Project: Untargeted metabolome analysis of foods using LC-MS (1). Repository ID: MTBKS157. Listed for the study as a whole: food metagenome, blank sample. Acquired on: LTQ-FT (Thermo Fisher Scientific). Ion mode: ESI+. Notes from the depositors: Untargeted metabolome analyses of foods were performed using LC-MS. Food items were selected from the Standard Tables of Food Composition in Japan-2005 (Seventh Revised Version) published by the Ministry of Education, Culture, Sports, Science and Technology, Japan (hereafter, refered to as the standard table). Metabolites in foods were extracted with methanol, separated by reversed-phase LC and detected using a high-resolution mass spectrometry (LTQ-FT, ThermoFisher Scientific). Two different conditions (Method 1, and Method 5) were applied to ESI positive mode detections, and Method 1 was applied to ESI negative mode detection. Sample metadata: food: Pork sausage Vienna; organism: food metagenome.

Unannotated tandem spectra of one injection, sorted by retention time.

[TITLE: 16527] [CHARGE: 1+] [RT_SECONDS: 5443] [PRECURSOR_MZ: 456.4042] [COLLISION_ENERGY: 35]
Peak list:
* 277.3333 -> 6
* 295.1538 -> 23
* 296.2113 -> 7
* 397.2944 -> 100
* 398.3704 -> 26
//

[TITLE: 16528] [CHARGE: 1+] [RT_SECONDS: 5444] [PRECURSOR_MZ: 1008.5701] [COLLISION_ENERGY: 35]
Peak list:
* 475.0417 -> 14
* 571.1445 -> 30
* 629.5642 -> 28
* 699.7568 -> 12
* 839.7738 -> 23
* 860.8202 -> 8
* 868.0665 -> 10
* 876.1960 -> 23
* 922.9741 -> 17
* 949.5046 -> 46
* 964.8901 -> 100
* 965.5052 -> 34
* 990.5845 -> 5
//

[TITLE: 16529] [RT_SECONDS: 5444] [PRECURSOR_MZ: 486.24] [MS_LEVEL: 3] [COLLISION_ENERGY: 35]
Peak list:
* 166.0790 -> 2
* 229.0637 -> 7
* 284.1905 -> 3
* 310.2478 -> 11
* 319.1270 -> 3
* 326.2871 -> 5
* 336.2581 -> 5
* 345.1313 -> 3
* 373.1475 -> 37
* 401.1390 -> 100
* 458.2620 -> 43
* 468.2552 -> 4
//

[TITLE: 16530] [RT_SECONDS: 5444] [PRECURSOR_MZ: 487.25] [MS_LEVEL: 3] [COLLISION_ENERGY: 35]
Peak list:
* 229.0181 -> 5
* 230.1932 -> 5
* 285.2088 -> 3
* 311.1892 -> 7
* 319.1597 -> 3
* 320.2298 -> 3
* 327.3646 -> 5
* 336.2695 -> 5
* 337.3142 -> 11
* 346.3000 -> 3
* 373.0926 -> 7
* 374.1752 -> 34
* 401.1219 -> 21
* 402.2187 -> 100
* 458.1489 -> 4
* 459.2269 -> 50
* 469.2368 -> 3
//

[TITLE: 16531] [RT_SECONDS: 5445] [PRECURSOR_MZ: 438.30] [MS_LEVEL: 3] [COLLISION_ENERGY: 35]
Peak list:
* 266.2614 -> 7
* 284.2754 -> 32
* 395.1776 -> 4
* 420.3774 -> 100
//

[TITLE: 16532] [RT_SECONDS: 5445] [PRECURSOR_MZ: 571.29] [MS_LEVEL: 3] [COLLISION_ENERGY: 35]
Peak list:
* 486.2691 -> 100
//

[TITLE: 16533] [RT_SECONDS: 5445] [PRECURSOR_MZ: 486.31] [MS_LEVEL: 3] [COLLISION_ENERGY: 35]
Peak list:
* 192.2833 -> 8
* 229.1450 -> 14
* 336.3094 -> 17
* 344.9389 -> 3
* 364.4472 -> 2
* 373.2384 -> 18
* 401.2087 -> 100
* 458.2264 -> 61
//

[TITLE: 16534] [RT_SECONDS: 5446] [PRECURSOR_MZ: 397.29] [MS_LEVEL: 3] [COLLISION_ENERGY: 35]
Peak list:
* 123.1320 -> 3
* 151.2008 -> 2
* 165.0106 -> 4
* 180.9325 -> 3
* 221.4598 -> 6
* 237.8043 -> 2
* 277.0954 -> 28
* 295.2426 -> 100
* 313.5717 -> 4
//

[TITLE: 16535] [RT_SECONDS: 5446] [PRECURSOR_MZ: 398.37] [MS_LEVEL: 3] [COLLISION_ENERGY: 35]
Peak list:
* 150.8968 -> 13
* 166.0280 -> 4
* 195.2517 -> 12
* 201.6644 -> 6
* 277.4006 -> 19
* 278.1398 -> 21
* 294.6092 -> 18
* 295.9487 -> 100
* 345.3098 -> 16
* 355.0676 -> 7
//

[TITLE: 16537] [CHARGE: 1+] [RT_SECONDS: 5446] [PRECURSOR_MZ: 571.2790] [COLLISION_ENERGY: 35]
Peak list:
* 486.2423 -> 100
* 487.2478 -> 44
//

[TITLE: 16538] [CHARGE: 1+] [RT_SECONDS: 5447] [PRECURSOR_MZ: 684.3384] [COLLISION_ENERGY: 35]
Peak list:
* 486.2422 -> 26
* 571.1885 -> 100
//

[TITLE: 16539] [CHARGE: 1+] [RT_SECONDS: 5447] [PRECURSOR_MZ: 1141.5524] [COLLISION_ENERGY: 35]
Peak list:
* 368.2538 -> 100
* 438.4339 -> 98
//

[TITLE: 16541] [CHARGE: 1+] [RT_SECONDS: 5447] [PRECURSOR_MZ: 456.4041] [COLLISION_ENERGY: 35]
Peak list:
* 143.9649 -> 2
* 277.2772 -> 3
* 295.1139 -> 22
* 296.3035 -> 4
* 397.3036 -> 100
* 398.4395 -> 25
//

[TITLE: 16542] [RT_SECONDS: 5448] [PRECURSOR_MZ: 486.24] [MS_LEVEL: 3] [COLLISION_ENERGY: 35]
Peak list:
* 166.0793 -> 2
* 228.8878 -> 5
* 272.2335 -> 3
* 284.1917 -> 4
* 310.1774 -> 13
* 319.2689 -> 4
* 326.1902 -> 5
* 336.1559 -> 5
* 345.2974 -> 4
* 373.1272 -> 47
* 374.2545 -> 4
* 383.2976 -> 3
* 401.1465 -> 100
* 402.2728 -> 5
* 458.2673 -> 41
* 468.2429 -> 7
//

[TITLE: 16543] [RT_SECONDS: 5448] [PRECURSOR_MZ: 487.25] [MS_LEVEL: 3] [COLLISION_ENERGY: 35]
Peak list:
* 229.0418 -> 6
* 284.2165 -> 5
* 310.2499 -> 5
* 311.2596 -> 7
* 315.2174 -> 3
* 319.2062 -> 2
* 320.2393 -> 4
* 336.4509 -> 4
* 337.3090 -> 7
* 346.2348 -> 3
* 373.2187 -> 16
* 374.2294 -> 38
* 384.2643 -> 2
* 401.1440 -> 25
* 402.1536 -> 100
* 458.6988 -> 9
* 459.3372 -> 48
* 469.2025 -> 9
//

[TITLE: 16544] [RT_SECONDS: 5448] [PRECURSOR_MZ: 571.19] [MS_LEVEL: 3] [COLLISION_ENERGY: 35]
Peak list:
* 486.3211 -> 100
//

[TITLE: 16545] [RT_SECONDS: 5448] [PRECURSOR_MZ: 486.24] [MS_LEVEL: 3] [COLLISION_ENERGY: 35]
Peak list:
* 229.1790 -> 12
* 336.2460 -> 16
* 345.0905 -> 2
* 373.0776 -> 17
* 401.1422 -> 100
* 458.2247 -> 40
* 468.3736 -> 3
//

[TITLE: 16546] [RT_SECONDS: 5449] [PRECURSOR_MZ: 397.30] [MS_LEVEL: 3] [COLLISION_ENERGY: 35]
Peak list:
* 136.9878 -> 8
* 138.9326 -> 4
* 150.9151 -> 5
* 276.6476 -> 12
* 295.1512 -> 100
* 313.5591 -> 7
* 378.9462 -> 3
//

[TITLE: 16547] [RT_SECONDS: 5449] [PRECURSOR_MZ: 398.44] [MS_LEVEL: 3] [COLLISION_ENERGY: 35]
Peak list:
* 123.2979 -> 25
* 181.8330 -> 4
* 278.5649 -> 14
* 295.0590 -> 71
* 296.2748 -> 100
* 314.4703 -> 3
//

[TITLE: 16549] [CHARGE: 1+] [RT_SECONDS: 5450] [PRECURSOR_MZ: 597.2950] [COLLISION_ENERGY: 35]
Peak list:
* 286.1638 -> 7
* 312.1782 -> 5
* 364.3239 -> 2
* 390.2933 -> 4
* 427.2625 -> 6
* 468.4644 -> 2
* 484.3528 -> 6
* 512.2427 -> 100
//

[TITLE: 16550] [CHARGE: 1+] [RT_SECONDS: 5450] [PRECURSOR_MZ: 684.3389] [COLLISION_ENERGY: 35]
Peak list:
* 486.2939 -> 23
* 571.2036 -> 100
//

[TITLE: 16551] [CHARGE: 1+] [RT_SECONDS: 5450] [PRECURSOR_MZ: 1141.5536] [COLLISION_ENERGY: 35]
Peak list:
* 770.2489 -> 69
* 1067.6282 -> 100
* 1071.8652 -> 47
* 1104.7897 -> 16
//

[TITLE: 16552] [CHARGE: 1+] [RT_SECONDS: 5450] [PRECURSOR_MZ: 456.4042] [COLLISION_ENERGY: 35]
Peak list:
* 277.0474 -> 4
* 278.1532 -> 2
* 295.1357 -> 25
* 296.1700 -> 5
* 397.2998 -> 100
* 398.4129 -> 24
//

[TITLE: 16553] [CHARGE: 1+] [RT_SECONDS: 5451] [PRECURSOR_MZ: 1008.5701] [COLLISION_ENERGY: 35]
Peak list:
* 330.2135 -> 18
* 571.4573 -> 12
* 773.0575 -> 15
* 901.9581 -> 100
* 938.0542 -> 39
//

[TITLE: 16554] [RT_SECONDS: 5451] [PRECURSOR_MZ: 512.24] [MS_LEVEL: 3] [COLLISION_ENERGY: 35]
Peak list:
* 227.1985 -> 4
* 253.1706 -> 3
* 263.1005 -> 2
* 277.2424 -> 5
* 279.0167 -> 9
* 280.2121 -> 4
* 293.2062 -> 4
* 305.1713 -> 17
* 312.2427 -> 2
* 336.2881 -> 2
* 338.1906 -> 3
* 343.2395 -> 2
* 350.2170 -> 2
* 355.1724 -> 3
* 357.0771 -> 3
* 359.2889 -> 3
* 362.3870 -> 3
* 364.1805 -> 2
* 371.2903 -> 3
* 381.2982 -> 8
* 383.4161 -> 3
* 385.0710 -> 8
* 390.1978 -> 15
* 399.2985 -> 31
* 409.2404 -> 8
* 411.3531 -> 4
* 427.2908 -> 100
* 468.3126 -> 5
* 470.2835 -> 8
* 484.3815 -> 54
* 494.2931 -> 20
//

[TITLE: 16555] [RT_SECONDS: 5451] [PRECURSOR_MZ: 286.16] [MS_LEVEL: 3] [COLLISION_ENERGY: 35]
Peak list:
* 134.9836 -> 3
* 201.1117 -> 100
* 202.8791 -> 4
//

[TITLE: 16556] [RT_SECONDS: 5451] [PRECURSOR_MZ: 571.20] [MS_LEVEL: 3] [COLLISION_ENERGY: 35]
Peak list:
* 486.2160 -> 100
//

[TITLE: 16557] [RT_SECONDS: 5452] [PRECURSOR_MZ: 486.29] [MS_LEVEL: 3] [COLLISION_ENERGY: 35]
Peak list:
* 191.9891 -> 7
* 229.0232 -> 19
* 279.1522 -> 2
* 310.3865 -> 4
* 336.2524 -> 10
* 345.3798 -> 3
* 355.2557 -> 2
* 364.2106 -> 3
* 373.2358 -> 18
* 401.1783 -> 100
* 458.3358 -> 41
* 468.5284 -> 4
//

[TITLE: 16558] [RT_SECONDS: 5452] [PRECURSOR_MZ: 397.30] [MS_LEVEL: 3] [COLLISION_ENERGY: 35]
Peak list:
* 137.0368 -> 8
* 139.2229 -> 4
* 166.9731 -> 5
* 180.9762 -> 4
* 193.3706 -> 2
* 196.9772 -> 4
* 201.2347 -> 4
* 272.3299 -> 2
* 277.1570 -> 28
* 295.0167 -> 100
* 295.6998 -> 3
* 313.3016 -> 7
//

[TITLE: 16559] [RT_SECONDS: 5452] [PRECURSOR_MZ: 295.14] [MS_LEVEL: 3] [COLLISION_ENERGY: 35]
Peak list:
* 96.9445 -> 45
* 108.8891 -> 71
* 150.8489 -> 48
* 165.0251 -> 57
* 277.0081 -> 100
//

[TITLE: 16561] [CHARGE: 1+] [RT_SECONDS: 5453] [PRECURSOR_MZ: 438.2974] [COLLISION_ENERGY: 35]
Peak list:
* 266.3258 -> 5
* 395.1854 -> 3
* 420.3299 -> 100
//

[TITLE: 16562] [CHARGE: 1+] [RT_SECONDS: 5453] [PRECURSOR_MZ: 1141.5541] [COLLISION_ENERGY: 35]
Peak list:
* 438.1883 -> 81
* 587.6263 -> 100
* 686.0713 -> 13
* 691.4010 -> 27
* 764.9441 -> 19
* 831.2388 -> 31
* 992.7302 -> 26
//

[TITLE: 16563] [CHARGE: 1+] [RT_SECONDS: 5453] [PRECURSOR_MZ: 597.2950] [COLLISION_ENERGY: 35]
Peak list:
* 286.1841 -> 8
* 312.1016 -> 5
* 390.2855 -> 4
* 391.2852 -> 2
* 427.1489 -> 5
* 428.2550 -> 3
* 468.4448 -> 2
* 484.2158 -> 4
* 485.2674 -> 3
* 512.2363 -> 100
* 513.3170 -> 37
//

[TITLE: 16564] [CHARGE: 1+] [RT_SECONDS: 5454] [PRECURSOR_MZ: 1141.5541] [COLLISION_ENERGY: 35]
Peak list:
* 468.3891 -> 100
//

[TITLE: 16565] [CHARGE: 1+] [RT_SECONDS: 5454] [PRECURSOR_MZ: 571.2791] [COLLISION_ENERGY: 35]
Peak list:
* 459.2827 -> 2
* 486.4564 -> 24
* 487.2923 -> 100
* 488.2526 -> 75
//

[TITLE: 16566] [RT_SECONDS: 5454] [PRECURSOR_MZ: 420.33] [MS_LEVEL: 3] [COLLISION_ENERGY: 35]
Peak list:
* 266.3136 -> 100
//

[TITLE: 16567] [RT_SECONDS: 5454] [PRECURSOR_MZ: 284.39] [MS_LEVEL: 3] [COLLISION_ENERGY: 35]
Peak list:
* 97.1214 -> 3
* 98.0156 -> 14
* 111.0580 -> 4
* 112.1428 -> 5
* 240.4067 -> 24
* 266.2733 -> 100
//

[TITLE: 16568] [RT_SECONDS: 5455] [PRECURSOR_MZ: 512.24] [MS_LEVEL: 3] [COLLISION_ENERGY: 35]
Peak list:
* 164.0455 -> 3
* 172.9976 -> 3
* 192.1884 -> 3
* 228.9879 -> 3
* 251.1700 -> 2
* 277.0292 -> 4
* 279.1301 -> 13
* 280.1437 -> 10
* 281.1595 -> 7
* 284.2788 -> 3
* 294.3102 -> 3
* 305.2065 -> 28
* 306.6781 -> 2
* 310.1793 -> 2
* 312.0373 -> 4
* 319.1918 -> 2
* 336.3666 -> 3
* 338.0838 -> 4
* 348.2430 -> 2
* 359.0938 -> 4
* 364.4084 -> 7
* 371.2054 -> 3
* 372.3524 -> 2
* 381.3052 -> 4
* 383.4059 -> 3
* 385.1511 -> 7
* 390.3325 -> 22
* 399.2238 -> 29
* 409.2471 -> 7
* 427.1639 -> 100
* 428.3040 -> 5
* 468.3568 -> 8
* 470.3635 -> 7
* 471.5797 -> 2
* 484.2369 -> 76
* 494.4089 -> 20
//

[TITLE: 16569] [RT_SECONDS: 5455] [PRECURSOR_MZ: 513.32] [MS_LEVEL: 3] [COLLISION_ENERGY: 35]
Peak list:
* 198.9474 -> 3
* 212.2781 -> 5
* 247.3170 -> 3
* 251.4810 -> 2
* 254.7799 -> 9
* 264.1343 -> 8
* 274.3401 -> 2
* 275.1895 -> 4
* 277.3534 -> 6
* 279.1356 -> 5
* 280.1859 -> 3
* 294.4079 -> 3
* 305.1386 -> 5
* 306.1008 -> 11
* 322.9244 -> 3
* 339.0819 -> 3
* 344.2366 -> 7
* 352.6656 -> 7
* 372.3862 -> 3
* 382.2882 -> 16
* 384.2875 -> 4
* 385.1986 -> 4
* 386.2994 -> 15
* 390.6230 -> 6
* 391.3638 -> 10
* 398.4899 -> 3
* 399.4241 -> 7
* 400.2007 -> 38
* 410.2423 -> 12
* 427.2865 -> 51
* 428.2776 -> 100
* 429.0494 -> 4
* 469.3167 -> 5
* 471.2623 -> 7
* 485.2986 -> 73
* 495.2899 -> 21
//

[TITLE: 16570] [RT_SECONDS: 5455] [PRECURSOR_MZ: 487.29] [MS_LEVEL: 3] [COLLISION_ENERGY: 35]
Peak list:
* 166.9308 -> 3
* 173.0083 -> 4
* 225.7052 -> 3
* 228.7970 -> 4
* 229.8739 -> 8
* 236.1646 -> 3
* 250.8543 -> 3
* 272.2479 -> 2
* 285.3708 -> 3
* 287.9480 -> 3
* 310.2663 -> 12
* 311.2274 -> 15
* 312.1297 -> 4
* 319.3716 -> 2
* 320.2380 -> 3
* 326.2395 -> 7
* 327.2393 -> 10
* 336.3869 -> 4
* 337.2343 -> 9
* 343.2413 -> 3
* 345.4372 -> 7
* 346.2417 -> 4
* 347.0233 -> 2
* 359.2601 -> 4
* 372.3493 -> 2
* 373.5187 -> 15
* 374.1417 -> 42
* 375.2630 -> 15
* 401.0970 -> 25
* 402.1266 -> 100
* 403.1832 -> 36
* 458.5329 -> 9
* 459.3542 -> 42
* 460.3560 -> 26
* 469.4861 -> 3
* 470.2950 -> 3
//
